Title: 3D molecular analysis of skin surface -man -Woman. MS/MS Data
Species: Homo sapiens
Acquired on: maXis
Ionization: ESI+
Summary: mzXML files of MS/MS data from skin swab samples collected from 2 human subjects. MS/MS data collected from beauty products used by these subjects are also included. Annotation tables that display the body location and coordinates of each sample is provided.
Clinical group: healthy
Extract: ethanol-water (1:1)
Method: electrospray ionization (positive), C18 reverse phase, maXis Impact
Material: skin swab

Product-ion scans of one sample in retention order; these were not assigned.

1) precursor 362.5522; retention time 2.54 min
strong (>30%): 129.1114 156.9709 163.0785 171.1059 173.0575 176.0974 195.1090 226.0603 267.0572 271.1316 299.2202 301.1512 324.0947 335.1325 343.1554 343.2033 346.1407 347.3081

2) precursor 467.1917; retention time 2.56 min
strong (>30%): 467.1880
medium (5-30%): 110.0690 208.8334 219.1507 240.0902 260.0974 261.2702 281.1353 290.9706 293.0622 296.0407 300.7817 318.0887 324.0405 326.0930 327.0496 344.0886 449.1569

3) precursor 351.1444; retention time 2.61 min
strong (>30%): 100.0395 111.0108 152.1488 184.1017 226.7942 227.2050 279.0472 283.1515 285.1678 286.1062 289.1451 307.0968 315.1461 325.1093 349.1560 349.2509
medium (5-30%): 212.9958

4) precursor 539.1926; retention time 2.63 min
strong (>30%): 539.1886
medium (5-30%): 95.0626 115.0483 116.0512 137.0640 188.8769 203.0700 212.0238 234.0902 283.1514 325.0877 347.1043 353.0810 356.0641 359.1427 398.1235 476.9791 534.2930

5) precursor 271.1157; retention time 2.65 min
strong (>30%): 271.1147
medium (5-30%): 95.0432 98.9774 115.0883 116.8890 134.9657 153.0683 163.0762 173.0682 186.0214 193.0892 194.1125 209.1158 215.1308 235.0932 250.0821 255.1218 258.7930

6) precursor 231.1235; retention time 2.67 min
strong (>30%): 100.1092 111.0758 120.0844 128.9352 149.0835 153.0880 156.9586 157.0908 160.1293 182.0579 185.1294 187.0434 191.9750 193.1266 213.1091 229.0809 229.2135 231.1200

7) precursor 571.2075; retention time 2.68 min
strong (>30%): 181.0455 343.1009
medium (5-30%): 123.0455 131.0432 137.0617 167.0703 218.9654 220.1125 221.0821 241.0814 257.8334 277.0001 283.0846 301.0929 325.1955 387.1293 399.0654 527.2916

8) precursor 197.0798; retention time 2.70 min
strong (>30%): 153.0561 165.0595 181.0844 195.1093 197.0804
medium (5-30%): 130.9976 138.1006 154.9851
weak (<5%): 121.9784

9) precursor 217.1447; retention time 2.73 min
strong (>30%): 115.0501 141.0680 145.0673 170.0574 174.0662 189.0851 199.1724 201.0948 217.1478
medium (5-30%): 76.0077 128.0601 131.0455 158.0677 159.0399 159.0803 175.1244 191.0992 199.0965

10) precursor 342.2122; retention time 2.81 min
strong (>30%): 122.9233 129.8930 130.1209 163.0813 181.0483 183.1471 200.1848 213.1647 229.1534 262.1594 284.2881 315.1252 324.1737 325.0935 325.1383 326.1259 337.0413 340.1771

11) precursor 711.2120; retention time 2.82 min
strong (>30%): 187.0431 201.0159 203.0414 237.0529 274.1217 298.0472 371.1519 417.1562 419.1259 505.9540 543.7275 569.2947 586.3060 619.0282 624.2484 656.1059 707.5978 708.8425

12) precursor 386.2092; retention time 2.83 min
strong (>30%): 112.0511 124.0820 129.1009 185.8962 198.0556 198.0808 199.0849 206.2186 223.0688 228.9661 235.0226 292.1157 305.0804 310.1662 314.2242 369.1417 377.1148 384.2324

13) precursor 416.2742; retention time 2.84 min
strong (>30%): 133.0625 136.0777 160.1310 173.0627 203.0953 221.0107 245.0745 281.1212 284.1835 290.0954 306.1624 316.6704 340.2635 350.0431 368.1139 413.1741 413.2388 416.2697

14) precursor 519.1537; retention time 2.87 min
strong (>30%): 153.1028 201.0614 201.0952 230.0277 251.1186 253.1190 302.1331 319.1157 365.1115 382.1214 389.1406 419.1998 467.6970 467.7444 513.0120 517.0770 517.1313 519.1460

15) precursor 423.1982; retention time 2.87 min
strong (>30%): 111.0779 123.1152 163.0787 168.0724 177.0575 181.0442 193.0795 237.1146 243.1221 352.1037 362.1929 376.1189 387.1825 403.1748 406.7192 421.1892 421.2379 423.1964

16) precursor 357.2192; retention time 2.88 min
strong (>30%): 163.0710 293.0932 357.2151
medium (5-30%): 115.0415 123.1152 162.0636 173.0733 197.1243 202.1038 207.0314 216.1284 250.0034 250.1615 281.1356 286.1668 321.2452 345.1013 355.2159

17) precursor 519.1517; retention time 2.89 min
strong (>30%): 519.1489
medium (5-30%): 107.0993 160.9859 178.1448 181.0467 183.1307 216.9407 229.9339 268.0305 286.1700 329.1189 343.1185 352.1913 472.1490 485.1722 498.0883 500.4363 512.9530

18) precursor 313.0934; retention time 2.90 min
strong (>30%): 151.0365 311.1854
medium (5-30%): 105.0311 181.0445 190.1344 191.1786 197.0626 211.0733 221.0641 233.1045 235.0502 253.1314 254.0252 265.2519 277.0591 295.0776 297.2405 311.1416

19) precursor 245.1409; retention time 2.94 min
strong (>30%): 171.1031 193.1237 194.1207 205.1342 209.1155 210.1443 211.1360 228.9627
medium (5-30%): 125.0927 150.9677 165.0006 167.1113 179.1052 189.1088 223.0869 225.0740 229.0808 243.2306

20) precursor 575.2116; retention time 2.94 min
strong (>30%): 302.2922 318.9200 568.6592 575.2109
medium (5-30%): 177.0866 181.0789 200.0692 223.0691 277.0493 287.0555 307.1769 365.0583 392.0276 415.1631 437.7744 480.4670 483.0924 571.5579

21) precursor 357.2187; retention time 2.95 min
strong (>30%): 250.1517 357.2149
medium (5-30%): 110.0670 121.0631 137.0546 185.1618 195.0785 199.1834 202.1012 216.1208 241.0133 257.2072 291.2018 297.2475 302.0362 310.1070 325.1559 355.3696

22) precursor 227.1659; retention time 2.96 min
strong (>30%): 105.0678 127.1109 133.0992 134.1068 135.0858 149.1313 151.1096 161.1223 165.0874 173.1308 182.0603 191.1456 192.1402 209.0866 209.1517 225.1055 225.1466 227.1629

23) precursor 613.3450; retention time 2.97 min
strong (>30%): 213.1553 225.1097 235.0960 352.1502 355.1443 367.2057 405.0749 413.1176 432.1292 519.1151 547.2883 571.7955 597.0582 609.2776 613.3428
medium (5-30%): 147.0731 369.2155 591.7112

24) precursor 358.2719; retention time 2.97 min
strong (>30%): 81.0172 98.9693 123.1107 130.9974 139.0751 155.1063 185.0073 202.1095 216.1002 216.1211 227.1771 250.1551 268.0533 272.1779 288.9542 290.0921 303.2027 342.1127

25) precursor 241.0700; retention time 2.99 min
strong (>30%): 241.0677
medium (5-30%): 95.0820 123.0423 143.1010 148.9958 159.0826 168.9766 177.1316 182.0416 184.0909 188.0408 189.1286 193.0462 195.2314 197.1158 201.1879 214.0804 229.7741

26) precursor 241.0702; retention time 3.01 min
strong (>30%): 119.0853 123.1152 129.0662 141.0963 145.0647 161.0896 165.0927 172.0485 177.0866 181.0481 201.0839 205.1884 206.1988 208.1037 223.1345 223.2029 234.8612 241.0698

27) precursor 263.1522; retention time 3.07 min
strong (>30%): 145.0671 171.0995 227.1258 245.1377
medium (5-30%): 103.0518 107.0457 125.0973 141.0773 155.0516 173.0603 189.1095 191.0687 205.0838 209.1500 217.0852 247.1072 261.1060 261.1301

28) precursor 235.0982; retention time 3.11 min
strong (>30%): 100.9732 115.0478 123.0444 134.1068 139.0070 147.0442 151.1217 156.0576 173.0575 177.0076 203.0755 205.0771 205.0963 213.1089 215.0658 216.1265 227.1208 233.1242

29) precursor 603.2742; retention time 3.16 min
strong (>30%): 126.0541 183.1120 209.0505 227.0570 241.0751 255.0833 333.1281 360.1353 361.1028 401.1153 415.1646 416.1598 417.1972 511.2058 518.1001 560.5820
medium (5-30%): 205.0943 423.1124

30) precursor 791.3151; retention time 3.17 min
strong (>30%): 395.2048 515.7020 603.2020 684.1162 690.2202 780.5177
medium (5-30%): 192.1127 229.0988 251.0964 288.1497 297.1000 312.1289 446.7856 606.0988 641.2146 660.7026 706.0958 715.9188

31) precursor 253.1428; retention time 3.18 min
strong (>30%): 251.1248 253.1388
medium (5-30%): 95.0490 99.0744 124.1220 147.9894 168.9896 169.1604 179.0386 191.1044 194.0015 206.0874 219.1066 229.0567 233.1533 236.1715 237.2248 238.0900

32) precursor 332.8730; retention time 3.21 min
strong (>30%): 332.8739
medium (5-30%): 99.0407 115.0436 127.0347 140.0321 184.1287 202.1040 205.8103 250.1481 253.1220 261.8255 271.2267 313.1363 313.1635 330.1742 331.1112 331.1545 331.2151

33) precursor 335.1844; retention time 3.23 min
strong (>30%): 137.0580 143.0907 168.0929 190.1234 191.9279 195.0701 202.1080 216.1177 228.0696 241.1464 243.1374 247.1146 250.1559 261.8239 291.1676 308.0250 333.1517 335.1846

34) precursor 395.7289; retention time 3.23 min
strong (>30%): 111.0778 114.1040 166.0914 204.0267 210.1210 214.7973 221.1321 223.0808 254.1405 297.0724 327.0749 341.0791 363.2122 366.7101 384.7420 393.1832 394.1932 395.7296

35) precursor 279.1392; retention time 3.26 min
strong (>30%): 99.0447 156.0423 258.0804 263.1590 267.0944 277.1357
medium (5-30%): 110.9730 133.0741 140.9828 153.0461 167.0342 177.0125 205.1285 207.0657 223.0424 229.0507 243.1531 247.0735

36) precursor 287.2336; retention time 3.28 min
strong (>30%): 184.1687
medium (5-30%): 124.0912 128.1095 154.0081 161.0671 165.0725 181.0899 185.1674 199.0349 243.1441 248.9726 253.0813 271.0928 275.0245 277.0266 285.0907 285.1203 285.2788

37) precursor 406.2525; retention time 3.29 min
strong (>30%): 82.8839 138.0609 151.0438 152.0533 155.1029 158.0428 177.1107 191.0745 209.0727 223.1497 231.1402 243.1534 278.1274 324.1129 362.9324 377.1198 384.2218 391.2193

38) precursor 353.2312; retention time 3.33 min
strong (>30%): 190.0795 351.1756 351.2149 353.2280
medium (5-30%): 163.1039 194.1178 207.0970 223.0778 223.1224 237.1051 262.0654 295.0451 297.1444 297.1959 299.1892 302.1467 309.0877 327.2620

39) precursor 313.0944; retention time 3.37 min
strong (>30%): 105.0719 151.0410 152.0598 169.0930 191.0906 195.0062 209.1212 211.1407 225.0082 233.0164 240.1766 251.0869 267.1677 271.0955 271.2659 279.2398 297.1498 311.1416

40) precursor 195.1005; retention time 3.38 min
strong (>30%): 112.0448 133.1038 149.0080 161.0573 165.0440 177.0018 178.0651 188.1527 193.1541

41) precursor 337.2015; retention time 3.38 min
strong (>30%): 159.9598 224.0807 319.2007 335.1070 335.1863 335.2148 337.1998
medium (5-30%): 177.9935 187.1031 233.2109 244.9843 280.0919 301.1616 303.1127 317.2020 327.1037 334.9722 335.0815

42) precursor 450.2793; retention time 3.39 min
strong (>30%): 125.0929 137.0547 190.0632 209.0782 209.1185 243.1482 265.1579 267.1289 289.1203 297.0898 309.1895 311.0611 409.2605 411.1324 413.2232 413.2839 434.1386 434.2257

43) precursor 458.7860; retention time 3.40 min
strong (>30%): 107.0829 131.9126 161.0947 195.0619 232.1243 254.1333 294.1675 320.0906 368.9817 415.2242 416.1006 436.7800 449.1321 450.2694 450.7828 457.1407 457.1872 458.7805

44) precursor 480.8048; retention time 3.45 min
strong (>30%): 109.0256 189.0878 239.1109 245.0749 265.0902 272.1389 275.3164 281.1391 355.0886 368.1336 417.2505 421.1485 428.4680 435.0847 472.2755 479.2206 479.2628 480.8051

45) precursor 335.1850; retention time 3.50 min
strong (>30%): 335.1828
medium (5-30%): 109.0254 123.0753 137.0662 181.0386 187.1167 191.0933 209.0952 228.8367 236.8937 243.1063 247.0723 274.2042 299.1616 303.1646 307.1767 332.8809 333.1449

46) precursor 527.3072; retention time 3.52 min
strong (>30%): 133.0854 272.2106 295.8831 315.1316 318.7136 406.7708 506.3006 516.3163 521.7482 524.8192 527.3016
medium (5-30%): 135.0765 181.0461 188.1035 210.1094 296.6985 404.0699 489.0549

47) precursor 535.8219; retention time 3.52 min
strong (>30%): 121.1465 137.0615 177.1139 241.1088 243.1559 260.9872 329.9063 339.4123 340.1350 399.1125 416.0878 446.0578 492.2113 501.2570 503.8075 527.3136 533.8431 534.3074

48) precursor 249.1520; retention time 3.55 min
strong (>30%): 107.0457 146.1598 151.0973 155.8806 181.1083 190.0575 190.1371 202.2142 203.9216 209.1471 217.2603 221.0344 223.0689 232.0725 241.1182 247.1420 247.2166 247.3105

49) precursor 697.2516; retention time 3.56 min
strong (>30%): 181.0487 251.1376 291.1170 697.2465
medium (5-30%): 110.8892 123.1064 151.0436 173.1284 179.1106 260.0849 311.1103 325.1022 367.2023 393.1832 613.3134 648.3659 649.4103 695.2231

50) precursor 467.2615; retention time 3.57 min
strong (>30%): 134.0332 170.9903 181.0522 188.1747 224.0154 226.0995 300.1232 303.2066 327.1688 334.1207 349.1431 354.0953 355.8802 409.2116 448.1247 460.0757 461.2975 465.2449

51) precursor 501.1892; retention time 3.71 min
strong (>30%): 441.1506
medium (5-30%): 125.0908 137.0568 233.1778 271.0959 321.1099 335.1621 376.2465 399.0417 406.1537 427.2043 442.1554 459.9052 459.9351 463.2532 484.2221 497.2766 499.1734

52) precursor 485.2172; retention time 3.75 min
strong (>30%): 166.0862 188.1035 210.1066 284.1559 286.9751 287.2112 292.1227 331.2344 355.1031 376.7556 433.1476 442.2399 449.9587 482.0778 482.2453 482.9215 483.2102 485.2133

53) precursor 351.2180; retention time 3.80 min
strong (>30%): 351.2166
medium (5-30%): 167.0780 198.8241 204.2402 249.1703 257.9453 291.1815 297.0968 307.2225 313.1779 325.1058 327.1725 331.2059 335.2968 342.1021 348.2363 349.1635 349.2018

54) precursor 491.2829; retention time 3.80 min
strong (>30%): 124.0777 133.0864 134.1162 177.1136 188.1045 199.1231 221.1384 265.1652 278.1471 285.8337 287.1832 288.1837 309.1854 312.1503 322.1699 431.1085 484.9593 491.2818

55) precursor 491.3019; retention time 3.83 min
strong (>30%): 142.0957 155.0965 161.0921 177.1116 187.0733 199.1157 221.1363 243.1491 250.1387 269.0743 311.1558 322.2554 353.2083 426.9077 473.3043 475.3201 485.2952 489.2472

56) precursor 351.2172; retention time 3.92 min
strong (>30%): 351.2131
medium (5-30%): 87.1205 91.0521 108.9965 163.1169 167.0600 210.1127 225.0414 236.2604 269.7115 279.0407 289.0528 299.2068 309.8900 339.1343 349.1500 349.1939 349.2250

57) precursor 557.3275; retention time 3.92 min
strong (>30%): 114.0978 124.0800 133.0843 175.0923 181.0443 220.1893 243.0974 252.1574 283.0645 287.1799 287.6941 319.1585 321.2026 357.1956 461.1095 509.2103 514.6680 550.0070

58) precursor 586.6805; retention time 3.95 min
strong (>30%): 121.0612 138.0326 166.0886 199.1288 221.1405 232.1302 265.1677 287.8391 301.8425 317.6967 321.1809 331.2129 373.1219 383.1452 579.6893 583.4161 585.0041 586.6724

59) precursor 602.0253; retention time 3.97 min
strong (>30%): 166.0811 179.1237 210.1080 221.1370 243.1454 301.8354 331.8578 343.1074 345.8704 386.1388 408.1168 414.1011 421.0719 513.2144 541.0858 579.3443 599.5702 599.6833

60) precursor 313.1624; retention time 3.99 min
strong (>30%): 115.9140 127.0549 129.0706 141.0867 163.0480 165.8991 177.1607 203.0784 223.0927 238.1084 239.0490 251.1657 252.1526 283.1010 305.1709 311.1767 311.3066 313.1628
